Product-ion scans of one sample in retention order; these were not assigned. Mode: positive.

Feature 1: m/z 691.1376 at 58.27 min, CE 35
673.275/1000;
672.325/875;
663.329/772;
270.147/346;
674.221/298;
654.340/245;
658.397/232;
675.062/221;
615.112/175;
442.379/162;
664.416/158;
569.569/155;
521.244/141;
647.260/139;
399.331/135;
326.792/128;
631.174/127;
598.192/112

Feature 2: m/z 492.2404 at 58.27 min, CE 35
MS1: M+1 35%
474.195/1000;
475.246/954;
270.090/353;
310.071/263;
271.112/190;
385.157/178;
221.052/178;
149.101/153;
353.213/124;
202.120/117;
387.237/112;
386.200/102;
456.444/94;
311.049/90;
457.430/81;
403.217/78;
217.192/77;
170.115/75

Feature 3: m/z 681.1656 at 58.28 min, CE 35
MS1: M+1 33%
301.097/1000;
549.209/542;
662.218/166;
644.265/90;
648.291/65;
286.185/62;
595.104/52;
505.144/47;
663.326/45;
463.083/44;
433.121/30;
637.353/28;
531.175/28

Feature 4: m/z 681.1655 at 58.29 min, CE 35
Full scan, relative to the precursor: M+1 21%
301.106/1000;
549.150/529;
662.275/164;
286.128/91;
463.217/82;
663.207/63;
648.265/62;
595.230/55;
505.216/39;
258.144/29;
637.038/26;
523.218/25;
433.294/22

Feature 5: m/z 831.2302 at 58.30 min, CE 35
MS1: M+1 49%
301.204/1000;
286.020/92;
271.171/51;
812.600/32;
519.224/30

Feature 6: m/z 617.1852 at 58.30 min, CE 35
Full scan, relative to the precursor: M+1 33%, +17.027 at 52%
599.309/1000;
581.306/405;
598.458/294;
600.268/139;
573.280/130;
441.138/94;
555.185/81;
582.301/59;
496.903/44;
460.455/44;
589.521/38;
580.200/37;
452.210/35;
556.355/34;
585.263/34;
553.174/33;
572.606/32;
536.414/32

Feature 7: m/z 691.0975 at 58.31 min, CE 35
672.284/1000;
270.200/646;
673.266/473;
663.358/350;
571.682/299;
402.247/249;
626.322/210;
647.572/205;
540.485/197;
659.223/196;
596.312/193;
451.265/186;
501.346/165;
528.544/162;
655.566/145;
658.322/145;
384.347/133;
568.739/127

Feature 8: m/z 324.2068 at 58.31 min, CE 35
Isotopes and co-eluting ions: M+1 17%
268.152/1000;
212.024/36

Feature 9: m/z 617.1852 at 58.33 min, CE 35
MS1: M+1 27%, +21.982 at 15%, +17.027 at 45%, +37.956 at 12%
599.285/1000;
581.517/188;
598.151/148;
555.368/107;
573.229/101;
580.896/96;
582.270/91;
600.291/85;
441.288/57;
572.305/51;
571.068/49;
461.991/39;
553.392/35;
398.172/29;
585.314/26;
453.317/25;
478.347/25

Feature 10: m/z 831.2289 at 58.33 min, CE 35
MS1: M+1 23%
301.100/1000;
286.081/128;
271.091/35;
812.329/27

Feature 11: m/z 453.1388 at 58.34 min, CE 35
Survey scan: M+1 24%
146.976/1000;
435.204/477;
434.332/325;
351.156/292;
291.120/219;
289.186/182;
309.206/178;
271.095/168;
255.089/130;
313.222/130;
330.924/94;
186.921/83;
165.034/75;
231.083/64;
314.223/62;
394.345/54;
397.340/50;
417.493/48

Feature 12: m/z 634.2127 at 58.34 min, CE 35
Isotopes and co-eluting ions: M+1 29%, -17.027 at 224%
615.269/1000;
616.376/413;
601.270/357;
597.305/291;
588.755/185;
589.490/178;
602.516/135;
508.253/135;
617.493/129;
571.367/126;
587.867/126;
269.214/110;
517.531/101;
598.407/87;
513.175/85;
515.670/83;
417.219/80;
590.501/79

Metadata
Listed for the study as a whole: Petroselinum crispum, blank sample
Mass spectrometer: LTQ-FT (Thermo Fisher Scientific)
This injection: organism: Petroselinum crispum; cultivar: Paramount; treatment: cultivation shelf grown; tissue: shoot
Dataset: LC-MS analysis of parsley
